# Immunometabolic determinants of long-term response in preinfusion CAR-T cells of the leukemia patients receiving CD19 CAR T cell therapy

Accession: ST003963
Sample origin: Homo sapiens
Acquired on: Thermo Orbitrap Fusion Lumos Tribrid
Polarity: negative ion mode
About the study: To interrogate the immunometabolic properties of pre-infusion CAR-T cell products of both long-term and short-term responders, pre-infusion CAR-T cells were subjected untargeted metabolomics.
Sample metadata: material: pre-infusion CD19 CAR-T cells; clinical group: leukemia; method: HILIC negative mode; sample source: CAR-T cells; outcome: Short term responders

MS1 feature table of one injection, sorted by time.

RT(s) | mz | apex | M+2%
349 | 288.9089 | 2.3e5 | -
349 | 209.9340 | 1.9e5 | 33
349 | 252.9785 | 1.1e5 | -
349 | 202.0612 | 9.3e4 | -
349 | 235.9536 | 9.1e4 | -
349 | 272.8832 | 6.2e4 | -
349 | 336.8986 | 5.6e4 | -
349 | 289.9085 | 3.8e4 | -
349 | 262.9896 | 3.4e4 | -
349 | 255.8805 | 2.5e4 | -
350 | 313.9310 | 3.2e4 | -
350 | 251.9813 | 2.9e4 | -
351 | 202.0530 | 6.7e4 | -
351 | 133.0520 | 2.7e4 | -
351 | 197.8083 | 1.2e5 | -
351 | 195.8111 | 9.0e4 | -
351 | 155.0463 | 8.0e4 | -
351 | 199.8055 | 5.2e4 | -
351 | 201.0773 | 5.0e4 | -
351 | 94.0298 | 4.3e4 | -
351 | 174.9340 | 2.7e4 | -
352 | 189.0340 | 1.8e5 | -
352 | 259.8160 | 1.5e5 | -
352 | 261.8923 | 6.8e4 | -
352 | 219.8453 | 6.6e4 | -
352 | 263.8893 | 4.9e4 | -
352 | 239.9054 | 4.3e4 | -
352 | 258.8189 | 3.6e4 | -
352 | 256.8219 | 3.4e4 | -
352 | 143.0462 | 3.2e4 | -
352 | 241.9024 | 2.9e4 | -
352 | 215.8767 | 6.4e4 | -
352 | 317.8306 | 3.2e4 | -
352 | 253.8267 | 3.2e4 | -
352 | 154.9283 | 2.9e4 | -
352 | 198.9545 | 2.8e4 | -
352 | 135.9025 | 2.6e4 | -
352 | 172.0617 | 2.5e4 | -
353 | 177.9032 | 6.8e4 | -
353 | 160.9356 | 5.3e4 | -
353 | 315.8334 | 4.9e4 | -
353 | 264.9504 | 4.8e4 | -
353 | 221.8422 | 4.1e4 | -
353 | 214.8794 | 2.5e4 | -
353 | 213.8796 | 1.6e5 | -
353 | 186.0773 | 1.1e5 | -
353 | 243.0062 | 3.9e4 | -
353 | 293.0028 | 3.2e4 | -
353 | 118.9269 | 2.8e4 | -
353 | 202.0382 | 2.6e4 | -
353 | 157.8628 | 2.5e4 | -
354 | 99.9258 | 6.4e4 | -
354 | 284.7748 | 2.8e4 | -
355 | 255.9267 | 3.2e4 | -
355 | 219.9498 | 2.6e4 | -
356 | 157.1234 | 2.5e4 | -
357 | 150.8867 | 8.1e4 | -
357 | 210.8420 | 7.6e4 | -
357 | 152.8837 | 7.0e4 | -
357 | 184.9380 | 5.8e4 | -
357 | 167.0360 | 3.1e4 | -
357 | 197.0934 | 2.9e4 | -
357 | 119.9470 | 2.4e5 | -
357 | 266.8037 | 8.6e4 | -
357 | 242.8966 | 4.5e4 | -
357 | 326.7597 | 3.3e4 | -
357 | 312.9085 | 2.9e4 | -
358 | 121.9441 | 8.5e4 | -
358 | 187.8612 | 2.8e4 | -
358 | 255.8805 | 2.7e4 | -
358 | 202.0896 | 2.8e5 | -
358 | 114.9341 | 4.0e4 | -
358 | 151.0514 | 2.8e4 | -
359 | 170.8332 | 1.5e5 | -
359 | 218.1032 | 1.4e5 | -
359 | 268.8009 | 1.4e5 | -
359 | 172.8304 | 9.3e4 | -
359 | 270.7979 | 9.0e4 | -
359 | 208.8449 | 5.4e4 | -
359 | 317.0644 | 4.0e4 | -
359 | 212.8391 | 3.6e4 | -
359 | 272.7950 | 3.1e4 | -
359 | 328.7566 | 2.8e4 | -
359 | 295.8197 | 3.4e4 | -
359 | 156.0013 | 3.3e4 | -
360 | 168.8362 | 9.0e4 | -
360 | 171.9469 | 5.1e4 | -
360 | 174.8285 | 4.7e4 | -
360 | 227.0164 | 4.4e4 | -
360 | 225.0191 | 3.4e4 | -
361 | 89.0268 | 7.5e4 | -
361 | 241.0912 | 3.7e4 | -
361 | 129.9945 | 3.6e4 | -
361 | 146.9830 | 3.5e4 | -
361 | 202.1087 | 3.4e4 | -
361 | 131.9915 | 2.6e4 | -
361 | 110.0360 | 2.6e4 | -
362 | 370.8687 | 1.0e5 | -
362 | 364.8891 | 8.7e4 | -
362 | 287.9115 | 8.5e4 | -
362 | 179.0908 | 6.3e4 | -
362 | 133.0143 | 6.3e4 | -
362 | 181.0700 | 5.6e4 | -
362 | 175.0247 | 4.9e4 | -
362 | 366.8862 | 4.3e4 | -
362 | 334.9384 | 3.1e4 | -
362 | 202.0612 | 1.9e5 | -
362 | 117.9287 | 1.0e5 | -
362 | 201.6838 | 8.0e4 | -
362 | 257.9835 | 6.8e4 | -
362 | 341.9659 | 5.4e4 | -
362 | 114.9363 | 5.3e4 | -
362 | 100.9336 | 3.0e4 | -
362 | 362.9955 | 2.8e4 | -
362 | 119.0696 | 2.5e4 | -
362 | 299.0194 | 2.4e4 | -
363 | 277.0885 | 6.6e4 | -
363 | 171.0274 | 4.4e4 | -
363 | 174.9339 | 2.6e4 | -
363 | 323.0642 | 5.9e4 | -
363 | 267.0654 | 5.4e4 | -
363 | 300.9387 | 4.0e4 | -
363 | 202.8094 | 3.3e4 | -
363 | 290.9477 | 2.8e4 | -
363 | 246.0747 | 2.7e4 | -
364 | 194.9060 | 1.7e5 | -
364 | 394.0553 | 1.5e5 | -
364 | 285.9997 | 1.3e5 | -
364 | 435.1426 | 1.2e5 | -
364 | 166.0720 | 1.1e5 | -
364 | 305.0368 | 6.9e4 | -
364 | 334.0343 | 5.5e4 | -
364 | 432.9538 | 4.7e4 | -
364 | 302.0548 | 4.5e4 | -
364 | 285.0989 | 3.2e4 | -
364 | 247.9974 | 3.1e4 | -
364 | 203.0819 | 2.9e4 | -
364 | 425.1236 | 2.6e4 | -
364 | 245.9836 | 2.5e4 | -
364 | 290.9687 | 1.4e5 | -
364 | 339.0398 | 1.3e5 | -
364 | 261.0627 | 9.8e4 | -
364 | 72.0091 | 8.1e4 | -
364 | 303.1097 | 5.5e4 | -
364 | 398.1236 | 3.9e4 | -
364 | 517.1453 | 3.8e4 | -
364 | 298.9419 | 3.7e4 | -
364 | 302.9367 | 2.7e4 | -
365 | 202.0371 | 5.7e4 | -
365 | 202.0450 | 5.2e4 | -
365 | 268.9631 | 3.8e4 | -
365 | 123.0088 | 2.8e4 | -
365 | 164.7837 | 2.7e4 | -
365 | 89.8136 | 2.8e4 | -
366 | 130.0873 | 1.8e5 | -
366 | 329.0812 | 1.6e5 | -
366 | 250.0524 | 9.6e4 | -
366 | 195.9062 | 3.3e4 | -
366 | 96.9762 | 7.9e4 | -
366 | 387.0399 | 4.5e4 | -
366 | 217.0295 | 3.3e4 | -
366 | 236.9711 | 3.2e4 | -
367 | 129.0557 | 1.8e5 | -
367 | 217.0028 | 1.8e5 | -
367 | 143.0713 | 1.3e5 | -
367 | 215.0325 | 1.0e5 | -
367 | 268.9012 | 5.8e4 | -
367 | 192.9587 | 2.7e4 | -
368 | 91.0301 | 1.1e5 | -
368 | 202.4736 | 8.3e4 | -
368 | 234.9758 | 7.0e4 | -
368 | 411.0844 | 4.8e4 | -
369 | 116.0099 | 1.1e5 | -
369 | 232.9751 | 6.9e4 | -
369 | 282.0843 | 3.5e4 | -
369 | 111.0201 | 2.7e5 | -
369 | 100.0041 | 1.9e5 | -
369 | 222.9921 | 2.9e4 | -
370 | 115.0401 | 2.6e5 | -
370 | 129.0557 | 1.9e5 | -
370 | 98.0247 | 1.8e5 | -
370 | 103.0037 | 1.5e5 | -
370 | 201.6864 | 4.4e4 | -
370 | 113.9890 | 4.1e4 | -
370 | 294.8882 | 3.4e4 | -
370 | 270.8984 | 2.5e4 | -
370 | 165.0340 | 2.6e5 | -
370 | 154.9474 | 2.4e5 | -
370 | 235.9535 | 2.1e5 | -
370 | 313.9310 | 1.4e5 | -
370 | 233.9242 | 1.2e5 | -
370 | 173.9575 | 9.2e4 | -
370 | 122.0248 | 8.6e4 | -
370 | 272.8831 | 4.9e4 | -
370 | 346.8788 | 3.5e4 | -
370 | 223.1067 | 2.8e4 | -
370 | 178.9837 | 2.7e4 | -
370 | 202.0266 | 2.6e4 | -
370 | 155.9470 | 2.4e4 | -
370 | 316.9814 | 2.4e4 | -
